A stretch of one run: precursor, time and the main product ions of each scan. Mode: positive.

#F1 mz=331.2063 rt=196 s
84.9590;0.06
122.1066;0.07
132.8850;0.08
134.0656;0.08
145.0644;0.06
154.9944;0.06
159.0056;0.08
176.9282;0.09
202.8733;0.05
207.9771;0.08
223.1200;0.07
226.8947;0.05
254.9571;0.05
257.0459;0.07
269.0810;0.05
329.1959;0.06
331.2094;1.00

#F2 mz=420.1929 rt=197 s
103.0241;0.58
103.0401;0.63
103.0754;0.79
117.0937;0.68
118.9214;0.76
124.0608;0.76
133.0814;0.82
147.0354;0.89
155.0968;0.71
159.0530;0.71
168.9184;0.58
173.0780;0.84
181.0469;0.76
195.0775;0.76
217.1032;0.66
223.0988;1.00
233.0650;0.82
255.2353;0.53
261.1312;0.71
295.1230;0.87
300.8403;0.60
303.1135;0.79
304.9926;0.79
306.2309;0.84
334.9972;0.53
340.7626;0.63
381.0101;0.74
389.0465;0.53
391.0274;0.84
415.7021;0.82
418.2108;0.63

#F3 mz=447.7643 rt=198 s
89.0621;0.30
118.0864;0.23
133.0852;0.50
143.9987;0.21
144.0791;0.85
163.0358;0.43
166.0911;1.00
175.0852;0.21
188.1101;0.35
207.0523;0.22
209.8718;0.24
210.1167;0.96
214.1125;0.25
230.8775;0.25
232.1342;0.65
254.1521;0.45
255.0910;0.25
277.0962;0.42
281.1731;0.25
296.9189;0.21
301.1412;0.24
331.1744;0.21
348.7983;0.24
348.9868;0.22
371.1924;0.26
398.4280;0.25
413.1815;0.24
425.1911;0.22
429.2697;0.34
431.6877;0.30
440.2434;0.23
446.2115;0.55

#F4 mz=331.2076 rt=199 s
80.9480;0.02
171.0932;0.02
179.0991;0.03
181.1311;0.04
228.1345;0.02
237.9102;0.04
239.0596;0.03
260.9638;0.03
263.0717;0.03
264.9064;0.03
265.8352;0.02
284.9593;0.03
286.9311;0.03
290.1949;0.02
299.1718;0.03
301.0935;0.02
325.1066;0.02
326.8860;0.03
329.1924;0.11
331.2090;1.00

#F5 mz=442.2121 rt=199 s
90.0637;0.06
103.0324;0.14
113.0571;0.07
144.0749;0.09
145.0317;0.06
155.0983;0.07
166.0350;0.08
171.0302;0.06
189.1032;0.07
210.1163;0.11
218.9101;0.07
234.0265;0.07
239.1274;0.16
267.2105;0.09
270.1851;0.06
275.1681;0.07
279.1455;0.09
296.8699;0.06
300.9609;0.08
334.9995;0.07
347.1030;0.06
360.2452;0.06
377.9268;0.06
408.2184;0.07
409.1837;0.07
417.1967;0.06
431.7166;0.07
439.7545;0.06
440.2588;0.08
442.2125;1.00

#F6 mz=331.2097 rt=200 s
100.9477;0.07
129.9707;0.04
174.0959;0.06
189.0958;0.05
210.0962;0.04
219.0741;0.04
226.9527;0.05
232.9119;0.05
282.9239;0.07
301.1168;0.05
329.1910;0.18
329.2403;0.06
331.2113;1.00

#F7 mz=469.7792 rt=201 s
89.0597;1.00
111.0419;0.14
125.0284;0.12
127.0351;0.12
131.0744;0.15
133.0825;0.39
144.0764;0.15
155.1052;0.20
166.0953;0.27
177.1092;0.60
187.0495;0.21
188.0974;0.15
210.1105;0.26
222.1267;0.12
232.1205;0.16
233.1551;0.13
240.8597;0.13
242.0925;0.16
245.9832;0.14
254.1420;0.12
286.8929;0.12
305.0981;0.16
328.1592;0.12
329.0853;0.14
344.9928;0.12
382.1348;0.16
384.7791;0.15
387.0617;0.19
391.1947;0.12
435.2012;0.13
458.7834;0.12
459.7962;0.20
461.1234;0.22
461.2598;0.13
461.7610;0.19
462.2630;0.22

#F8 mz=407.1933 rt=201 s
131.0070;0.12
160.9163;0.05
185.0139;0.09
187.0756;0.08
188.9161;0.08
199.1691;0.13
227.0466;0.07
231.8346;0.07
243.1546;0.13
258.8774;0.07
279.0392;0.11
294.0156;0.10
303.9966;0.11
313.1478;0.06
314.7739;0.07
319.2762;0.09
322.9930;0.07
328.9871;0.06
337.6610;0.10
347.9665;0.06
359.1894;0.05
364.3145;0.06
367.9703;0.08
380.9444;0.10
381.3114;0.07
391.0898;0.08
403.2516;0.10
407.1964;1.00

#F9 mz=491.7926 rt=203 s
89.0581;0.75
99.9869;0.31
131.0020;0.31
133.0891;0.31
144.0839;1.00
177.1129;0.56
182.1262;0.27
210.0240;0.33
210.1142;0.42
221.1342;0.26
232.1357;0.28
243.1447;0.32
254.1424;0.27
266.1625;0.28
277.0102;0.25
278.9898;0.25
280.7787;0.23
284.0720;0.22
292.9745;0.31
296.0208;0.25
298.1687;0.31
320.6833;0.32
323.2309;0.25
329.1528;0.28
345.0576;0.25
352.9692;0.24
357.1882;0.27
411.1235;0.38
415.0344;0.31
444.8582;0.27
461.2702;0.23
467.2072;0.25
472.2898;0.25
472.7932;0.27
483.2717;0.34
483.7811;0.40

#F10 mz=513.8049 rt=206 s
89.0607;1.00
115.9604;0.15
124.0770;0.22
133.0872;0.31
136.9289;0.14
140.1150;0.15
144.0792;0.15
151.0048;0.17
166.0916;0.19
175.0990;0.16
188.1068;0.14
199.1294;0.29
202.0667;0.13
210.1111;0.14
223.0519;0.15
232.1319;0.20
252.0823;0.14
254.1424;0.28
257.0579;0.17
265.1222;0.19
283.1786;0.13
412.3210;0.18
447.9965;0.18
459.3937;0.18
468.3999;0.13
470.0532;0.16
476.1163;0.18
476.7064;0.18
483.2899;0.13
494.7991;0.15
496.2616;0.17
502.8206;0.26
505.1797;0.25
505.3006;0.35
505.7915;0.22
512.2258;0.16

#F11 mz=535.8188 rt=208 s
79.0549;0.19
87.0440;0.24
89.0627;0.54
90.0683;0.29
124.0806;0.30
125.0538;0.30
133.0850;0.54
144.0793;0.31
147.1177;0.24
160.0359;0.24
164.0994;0.40
177.1106;0.51
189.0447;0.25
232.1280;0.25
248.9827;0.27
251.0786;0.23
254.1484;0.25
265.0873;0.20
268.1085;0.19
274.9274;0.20
276.1570;0.19
327.1750;0.20
374.9685;0.24
400.1551;0.30
439.7794;0.38
476.0540;0.30
524.8273;0.50
525.8213;0.22
527.3030;0.73
527.8137;0.45
535.8165;1.00

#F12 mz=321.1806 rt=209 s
77.0058;0.04
83.0863;0.12
85.1006;0.06
108.0612;0.04
108.0806;0.21
115.0530;0.05
117.0796;0.05
126.0907;0.24
136.0775;0.31
150.0913;0.42
168.1006;1.00
169.1058;0.21
178.0855;0.43
179.0899;0.13
180.1050;0.05
196.0977;0.35
197.1061;0.05
231.0310;0.06
234.1726;0.04
253.1552;0.05
254.9519;0.05
261.1517;0.09
262.1603;0.04
275.1748;0.40
285.1094;0.05
285.1864;0.06
290.9695;0.05
293.1835;0.25
296.0349;0.05
303.1709;0.65
304.1776;0.11
305.1684;0.05
309.0500;0.05
310.3864;0.05
314.1794;0.07
321.1838;0.73

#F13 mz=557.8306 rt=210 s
89.0597;1.00
113.9878;0.14
124.0805;0.18
126.9579;0.16
133.0858;0.76
136.9732;0.13
178.1133;0.20
196.0231;0.16
197.1068;0.15
215.0157;0.13
221.1471;0.24
232.1291;0.17
252.1759;0.18
271.1299;0.19
273.8867;0.16
276.1561;0.16
286.8273;0.15
320.1728;0.16
332.9339;0.16
342.1895;0.13
350.1862;0.17
394.1007;0.15
453.7400;0.12
478.0123;0.15
491.9700;0.13
494.1555;0.29
513.9688;0.13
536.9631;0.13
549.3121;0.28
549.8354;0.27
550.3215;0.17

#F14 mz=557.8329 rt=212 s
89.0587;1.00
95.0872;0.11
102.0670;0.23
117.0902;0.11
133.0846;0.87
144.0741;0.11
177.1142;0.49
188.1010;0.13
195.0920;0.21
197.1097;0.13
199.1278;0.20
210.0616;0.12
210.1131;0.20
221.1249;0.17
232.1342;0.12
239.1275;0.13
254.1380;0.10
254.9695;0.13
287.1826;0.11
298.1647;0.18
305.1654;0.11
351.0584;0.11
357.0507;0.12
474.8704;0.10
527.8014;0.10
549.3109;0.46
549.8235;0.11
553.8359;0.11
556.2526;0.12
557.8295;0.42

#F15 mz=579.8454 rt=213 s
89.0585;0.56
133.0845;1.00
144.0765;0.17
173.0556;0.13
177.1166;0.43
179.0808;0.14
210.1112;0.16
210.1311;0.11
219.1172;0.11
221.0921;0.11
221.1533;0.11
226.9998;0.15
232.1291;0.15
239.0630;0.11
241.0256;0.13
276.1580;0.14
284.1447;0.15
298.1675;0.16
316.9970;0.15
341.0940;0.15
361.7373;0.19
377.1551;0.15
383.2421;0.13
412.4910;0.13
419.2259;0.11
420.2306;0.14
471.7935;0.16
491.4399;0.11
535.8674;0.14
560.8428;0.16
571.3266;0.17
571.8295;0.33
577.8916;0.11
578.2913;0.13

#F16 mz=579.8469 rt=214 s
87.0376;0.47
89.0607;0.42
102.0703;0.41
133.0843;0.73
144.0775;0.40
145.0173;0.36
155.1018;0.36
160.1277;0.41
177.1082;0.55
188.1019;0.40
208.1284;0.44
210.1169;0.88
221.1400;1.00
222.1337;0.37
243.1464;0.41
256.1631;0.42
276.1525;0.44
296.1898;0.40
314.1385;0.33
327.1206;0.36
349.1750;0.33
352.1953;0.37
361.1811;0.33
384.2128;0.51
407.1799;0.47
483.2833;0.37
496.2365;0.33
497.5925;0.37
517.3654;0.45
519.9529;0.44
540.2295;0.36
571.3292;0.60
571.7864;0.38
572.3485;0.70
577.1705;0.34
578.3314;0.37

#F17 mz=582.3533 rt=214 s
87.0416;0.14
89.0601;0.81
102.0682;0.21
117.0931;0.10
133.0869;1.00
155.0966;0.32
157.0911;0.08
175.0964;0.16
177.1141;0.60
190.1211;0.10
199.1254;0.11
208.1307;0.09
221.1400;0.41
223.0674;0.09
235.0791;0.13
239.0950;0.09
265.1747;0.09
283.1785;0.20
331.3323;0.09
334.9737;0.09
343.2555;0.09
353.2091;0.09
367.1742;0.09
373.0019;0.10
450.8008;0.11
535.0807;0.11
538.8907;0.09
553.2776;0.10
560.8492;0.09
571.2764;0.17
571.3216;0.13
579.3185;0.19
579.3518;0.15
579.8216;0.20
579.8505;0.20
580.3424;0.42

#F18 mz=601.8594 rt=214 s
89.0589;0.28
133.0849;0.25
165.0175;0.15
166.0778;0.14
169.0177;0.13
175.0934;0.13
177.1103;0.15
179.0212;0.14
179.1220;0.17
188.0970;0.17
221.1435;0.29
237.0824;0.16
289.1022;0.13
298.1667;0.20
304.3345;0.14
353.2115;0.18
387.0366;0.14
406.9134;0.15
413.8578;0.16
436.2130;0.13
451.0183;0.16
459.2120;0.14
491.0449;0.16
517.0116;0.14
555.0847;0.25
560.9781;0.23
572.3455;0.16
591.3705;0.33
593.3444;0.90
593.8660;0.35
595.3514;0.13
599.3620;0.14
599.3900;0.24
601.8527;1.00

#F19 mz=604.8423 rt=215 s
89.0597;0.20
133.0855;0.37
140.9979;0.10
163.0157;0.11
177.1117;0.12
181.1230;0.09
188.1043;0.10
210.1125;0.11
215.1475;0.11
221.1353;0.11
232.1314;0.16
245.1800;0.10
251.1543;0.10
254.1456;0.16
327.8291;0.09
331.1746;0.09
376.0944;0.10
386.7314;0.13
387.2086;0.09
402.4200;0.11
415.8263;0.12
464.9626;0.09
491.1222;0.09
549.8133;0.09
552.0216;0.10
571.3253;0.09
571.8517;0.09
593.2951;0.09
593.3599;0.39
593.8529;0.22
594.2618;0.11
601.3290;0.15
601.8511;0.36
602.1364;0.09
602.8655;0.16
604.8389;1.00

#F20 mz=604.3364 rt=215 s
89.0602;0.20
166.0896;0.06
177.1116;0.15
179.0249;0.05
182.1077;0.05
204.0770;0.04
207.1383;0.05
224.9966;0.05
255.0730;0.06
265.1578;0.05
276.8972;0.04
290.0852;0.04
298.1678;0.06
311.0065;0.05
340.0036;0.04
378.2805;0.05
386.2235;0.07
391.8410;0.04
421.1049;0.04
465.1351;0.04
472.1468;0.05
532.1851;0.05
542.9789;0.04
544.0822;0.06
545.7941;0.09
565.0385;0.05
579.0161;0.04
593.3530;0.09
593.8365;0.08
594.3568;0.07
595.3498;0.05
601.3190;0.05
601.6514;0.05
601.8458;0.06
602.3567;0.16
604.3343;1.00

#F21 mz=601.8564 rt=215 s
89.0465;0.29
89.0624;0.19
122.0648;0.22
133.0859;1.00
189.0443;0.15
189.1674;0.17
199.0632;0.18
210.1199;0.26
217.1071;0.17
232.1221;0.40
266.9153;0.20
276.1557;0.18
298.1666;0.22
339.2215;0.22
340.8359;0.23
345.9634;0.22
353.2126;0.17
366.3939;0.22
389.6716;0.18
408.7523;0.17
445.9432;0.20
457.4322;0.17
466.9697;0.20
472.9886;0.21
495.3021;0.18
503.9158;0.17
535.9777;0.15
552.3038;0.17
569.2557;0.20
582.3633;0.18
584.1688;0.15
590.8613;0.52
591.3090;0.20
593.3497;0.28
593.8181;0.25
593.8607;0.20

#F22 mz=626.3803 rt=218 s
89.0584;0.08
133.0884;0.07
177.1129;0.06
199.1274;0.05
245.9342;0.04
265.1674;0.04
541.0054;0.06
623.0311;1.00
623.8783;0.04
624.0346;0.29

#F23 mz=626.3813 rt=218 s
89.0596;0.13
133.0857;0.14
177.1099;0.13
221.1394;0.08
243.1549;0.06
245.9355;0.06
247.9329;0.05
269.9373;0.08
393.9692;0.04
414.9781;0.04
477.0074;0.05
477.9895;0.05
541.0093;0.09
622.0277;0.09
623.0327;1.00
623.8821;0.05
624.0300;0.30

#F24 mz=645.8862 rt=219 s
102.0684;0.15
133.0834;0.51
151.0668;0.18
164.9307;0.19
166.0876;0.15
177.1076;0.31
199.1224;0.18
232.1284;0.28
254.1411;0.15
265.1731;0.23
275.0827;0.18
276.0860;0.15
309.1816;0.20
350.3643;0.16
376.9565;0.18
430.2069;0.18
440.7460;0.18
443.2399;0.19
466.8582;0.19
467.7571;0.18
486.9348;0.19
522.7119;0.20
523.0958;0.18
544.9531;0.17
560.0026;0.17
582.3560;0.31
594.0225;0.18
615.0021;0.22
616.7923;0.19
637.3810;0.30
638.4058;0.17
643.2828;0.19
643.3854;0.22
643.9133;0.36
644.0069;0.28
645.8935;1.00

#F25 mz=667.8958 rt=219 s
87.0450;0.15
89.0595;0.42
121.1027;0.20
145.0269;0.13
188.1043;0.14
202.0473;0.19
203.1302;0.17
221.1414;0.30
229.9203;0.17
259.0543;0.14
267.1874;0.22
277.0946;0.16
303.1489;0.15
308.9890;0.19
311.9065;0.17
318.9551;0.13
327.1710;0.14
335.1135;0.21
369.1166;0.13
381.2135;0.13
394.8040;0.14
400.1438;0.14
409.9261;0.14
455.4510;0.21
465.0094;0.16
518.3606;0.13
549.2894;0.15
582.0084;0.14
600.9130;0.16
615.2386;0.14
620.3044;0.23
646.0037;0.13
651.3871;0.16
659.3805;0.38
665.3218;0.15
667.8926;1.00

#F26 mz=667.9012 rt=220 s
109.0925;0.44
111.0721;0.45
111.8923;0.37
115.9605;0.45
133.0896;0.72
144.0746;0.32
177.1127;0.37
207.0792;0.32
229.0568;0.29
237.0839;0.33
249.0468;0.37
254.1461;0.38
271.1674;0.33
295.1117;0.42
331.1655;0.41
355.1429;0.32
370.2431;0.32
375.2066;0.40
437.2326;0.29
439.1779;0.36
496.7939;0.32
536.1520;0.47
537.0026;0.33
558.9241;0.77
576.9575;0.46
610.9966;0.47
650.2128;0.32
656.9105;0.35
657.3957;0.55
659.3856;1.00
659.8802;0.36
661.3805;0.36
661.6050;0.32
665.4264;0.53
665.9210;0.36
667.8998;0.64

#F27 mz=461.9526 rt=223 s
80.0565;0.07
89.0606;0.38
111.0743;0.09
124.0782;0.08
131.0720;0.08
133.0857;1.00
134.0928;0.08
141.0193;0.07
144.0791;0.10
147.0585;0.07
151.0367;0.07
155.0994;0.31
166.0911;0.07
168.1054;0.18
173.0667;0.08
175.0377;0.07
175.0939;0.17
177.1109;0.25
182.0606;0.07
199.1292;0.19
213.7872;0.09
221.1441;0.08
227.2349;0.08
242.9612;0.08
246.8703;0.07
248.9469;0.07
249.0312;0.08
265.1691;0.08
298.1739;0.09
335.0725;0.08
363.2284;0.09
365.4503;0.11
400.0363;0.07
455.2746;0.08
459.6694;0.09
460.2018;0.07

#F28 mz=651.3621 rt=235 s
115.0752;0.08
171.0991;0.08
177.1132;0.07
205.0521;0.08
258.0151;0.10
288.9420;0.07
289.1066;0.06
289.1778;0.11
309.1949;0.08
319.0537;0.05
339.2213;0.07
346.1540;0.06
350.0498;0.06
362.9959;0.07
385.1705;0.07
414.9548;0.08
432.8582;0.05
448.4548;0.10
460.0372;0.06
462.9759;0.08
527.2944;0.07
543.2365;0.06
564.5182;0.06
567.2906;0.05
574.0200;0.11
586.0702;0.06
592.9006;0.06
593.1985;0.07
605.0587;0.07
607.3292;0.07
613.0535;0.07
644.0793;0.07
646.3998;0.10
647.3484;0.06
649.4733;0.08
651.3535;1.00

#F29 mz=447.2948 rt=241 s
128.0699;0.05
161.1335;0.05
165.0485;0.04
271.2078;0.03
289.1670;0.03
312.0663;0.03
316.3837;0.02
340.7787;0.03
344.3290;0.02
373.9700;0.03
410.3029;0.04
428.3162;0.57
429.3175;0.18
430.3242;0.09
431.3228;0.07
444.9911;0.04
447.2911;1.00

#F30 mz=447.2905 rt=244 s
95.0866;0.02
110.0347;0.02
118.0855;0.02
149.0003;0.03
161.0220;0.04
161.1333;0.03
168.0021;0.03
179.0873;0.02
206.9473;0.03
228.0703;0.02
240.2624;0.03
262.0137;0.03
269.2216;0.02
272.2076;0.05
301.1311;0.02
307.0697;0.03
338.8758;0.02
341.0558;0.02
358.0952;0.03
371.3513;0.03
374.0497;0.03
380.2448;0.03
398.8811;0.04
399.2791;0.03
399.9481;0.03
409.1674;0.03
418.1035;0.03
425.8953;0.02
428.2245;0.03
428.3166;0.37
429.0980;0.03
429.3217;0.08
432.3222;0.05
435.6824;0.02
445.2493;0.03
447.2932;1.00

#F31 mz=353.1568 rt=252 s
83.0501;0.09
89.0592;0.06
95.0501;0.10
133.0837;0.07
151.1095;0.07
161.0206;0.07
169.1253;0.06
173.0975;0.10
177.1756;0.09
219.0007;0.09
221.1129;0.06
224.9883;0.07
233.1134;0.12
235.0391;0.08
237.0959;0.06
241.9746;0.11
245.0163;0.07
256.0921;0.07
263.1152;0.05
263.9081;0.05
273.2141;0.06
282.1252;0.05
290.0114;0.06
293.1396;0.13
297.7210;0.08
305.0512;0.06
310.0214;0.06
326.9804;0.06
333.0784;0.06
335.2012;0.05
351.2046;0.05
353.1605;1.00

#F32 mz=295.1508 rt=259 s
84.9557;0.07
131.0669;0.07
141.1318;0.12
149.0990;0.09
153.0901;0.04
191.1273;0.09
204.1816;0.04
214.0144;0.06
220.0400;0.05
229.1492;0.06
233.0373;0.05
235.1299;0.25
250.8620;0.10
263.1208;0.06
269.0700;0.07
279.0656;0.07
284.1673;0.07
285.1640;0.07
290.9991;0.07
295.1482;1.00

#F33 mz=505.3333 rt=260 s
114.0596;0.09
131.0016;0.06
133.9631;0.05
140.0651;0.08
154.9366;0.04
154.9878;0.09
156.0782;0.05
159.0970;0.06
178.9541;0.05
188.1012;0.09
199.1291;0.10
211.0710;0.09
217.1434;0.05
219.1271;0.11
246.0566;0.05
257.2286;0.05
261.1118;0.05
273.1253;0.05
277.2077;0.07
282.0996;0.09
282.9981;0.06
313.0734;0.07
331.9845;0.05
347.1666;0.05
355.0204;0.06
365.1852;0.07
403.8987;0.04
425.2325;0.08
444.8628;0.06
462.7090;0.05
465.1514;0.05
469.0599;0.07
479.2410;0.05
489.1490;0.06
505.3368;1.00

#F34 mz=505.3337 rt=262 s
132.0907;0.01
134.0962;0.01
145.0246;0.02
147.1207;0.02
177.1070;0.01
200.0913;0.02
200.8971;0.01
217.1734;0.02
226.1072;0.02
245.0436;0.01
251.1980;0.01
270.1602;0.02
305.8899;0.02
313.6718;0.02
321.0557;0.02
332.2264;0.02
353.8908;0.02
363.1414;0.01
363.1726;0.02
367.2112;0.01
413.0927;0.01
415.1357;0.02
416.9942;0.01
417.2264;0.02
429.2823;0.03
437.1828;0.01
439.3185;0.02
442.0014;0.01
443.1343;0.01
447.2953;0.02
465.9761;0.01
471.4843;0.01
491.5131;0.02
492.7571;0.01
502.9792;0.02
505.3347;1.00

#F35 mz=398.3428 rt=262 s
115.9611;0.06
117.9647;0.10
145.1054;0.07
146.9683;0.06
166.1038;0.05
168.0883;0.10
204.1736;0.06
229.9631;0.08
230.1045;0.05
238.7460;0.10
247.9292;0.11
252.1780;0.06
283.1174;0.05
287.9474;0.06
288.0469;0.06
296.1607;0.09
326.1218;0.09
326.9535;0.07
329.1396;0.08
330.2412;0.06
338.8687;0.06
363.1188;0.10
366.9960;0.09
378.4565;0.09
381.2636;0.06
387.0156;0.10
396.2614;0.11
396.3275;0.50
398.3445;1.00

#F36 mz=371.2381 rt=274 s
95.0845;0.07
117.0711;0.13
123.1156;0.06
133.0984;0.07
149.0787;0.09
159.0796;0.05
167.1459;0.07
173.1346;0.05
182.0212;0.08
189.1740;0.08
214.9341;0.05
228.9085;0.07
229.9353;0.06
237.1482;0.09
249.1829;0.05
263.0969;0.07
268.9697;0.06
274.1524;0.06
280.9783;0.07
285.2790;0.06
329.1950;0.08
330.9760;0.10
334.2302;0.08
339.9948;0.07
349.0074;0.09
352.7406;0.10
354.2838;0.06
362.1794;0.08
363.2537;0.06
369.1414;0.06
369.1927;0.10
369.6694;0.07
371.2383;1.00

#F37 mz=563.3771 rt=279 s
86.0967;0.03
124.0831;0.03
158.9229;0.02
195.1388;0.03
226.8559;0.02
230.9025;0.02
233.0998;0.02
243.1050;0.03
253.1444;0.03
291.0063;0.03
313.0466;0.03
331.2177;0.04
367.4236;0.03
381.2868;0.03
412.0243;0.03
445.6628;0.02
447.2908;0.02
448.2094;0.02
463.3102;0.02
466.5236;0.02
475.0407;0.03
480.7381;0.03
501.0410;0.02
505.3264;0.02
518.1413;0.02
521.0012;0.04
522.2416;0.02
522.6586;0.03
527.3832;0.02
539.1305;0.02
539.3102;0.06
560.2698;0.03
560.4125;0.03
561.2460;0.03
561.3137;0.03
563.3771;1.00

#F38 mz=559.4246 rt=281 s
80.9488;0.13
84.0434;0.16
117.0911;1.00
121.1025;0.12
133.0896;0.15
173.1200;0.16
175.1341;0.26
176.1223;0.13
182.0606;0.09
195.1064;0.11
197.0873;0.13
200.9744;0.12
202.1085;0.10
233.1678;0.12
246.1345;0.16
251.1904;0.10
257.0100;0.12
292.2174;0.15
324.6890;0.12
331.1194;0.19
333.1708;0.11
360.2612;0.12
363.1198;0.12
370.8309;0.10
436.8918;0.10
466.1058;0.12
475.2149;0.15
484.3377;0.11
510.1559;0.13
515.1381;0.11
533.2014;0.10
541.3931;0.45
542.4064;0.23
551.3637;0.11
557.2924;0.10
559.4259;0.17

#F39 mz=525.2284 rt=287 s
117.0704;0.12
140.0675;0.13
145.1026;0.14
184.0724;0.12
185.1453;0.08
242.1107;0.08
273.1916;0.08
281.1821;0.09
284.9991;0.08
339.2953;0.08
345.1678;0.19
351.2242;0.09
379.1003;0.08
393.2895;0.08
405.1848;0.19
405.2717;0.11
407.2361;0.10
409.2378;0.07
411.1607;0.09
423.1667;0.08
425.1914;0.08
442.1685;0.09
443.2090;0.23
459.1786;0.18
460.1886;0.09
465.1445;0.07
465.2106;0.15
483.0149;0.07
484.2347;0.09
486.2736;0.08
496.7254;0.13
505.1871;0.07
522.4266;0.10
523.2845;0.12
523.3347;0.08
525.2281;1.00

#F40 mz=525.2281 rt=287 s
128.0630;0.09
130.0995;0.11
145.1000;0.14
151.0741;0.08
184.0715;0.39
185.1330;0.11
201.0537;0.07
201.1563;0.13
203.0484;0.07
211.1320;0.09
224.9519;0.08
276.0914;0.11
285.1249;0.07
295.0620;0.07
303.0412;0.09
346.1190;0.08
363.1753;0.09
375.9698;0.08
379.1392;0.08
389.1297;0.08
402.0886;0.07
407.2328;0.08
409.3532;0.08
434.4861;0.07
441.1552;0.08
448.2248;0.07
463.2322;0.10
465.2033;0.30
465.5269;0.08
476.0275;0.08
489.1880;0.08
499.2091;0.08
521.9420;0.08
523.2967;0.13
523.3389;0.08
525.2350;1.00

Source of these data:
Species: Homo sapiens
Acquired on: maXis
Study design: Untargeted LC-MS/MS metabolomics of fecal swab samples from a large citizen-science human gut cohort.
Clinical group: unhealthy (not otherwise specified)
Material: feces
Extract: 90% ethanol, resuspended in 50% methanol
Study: AmericanGut3K dataset
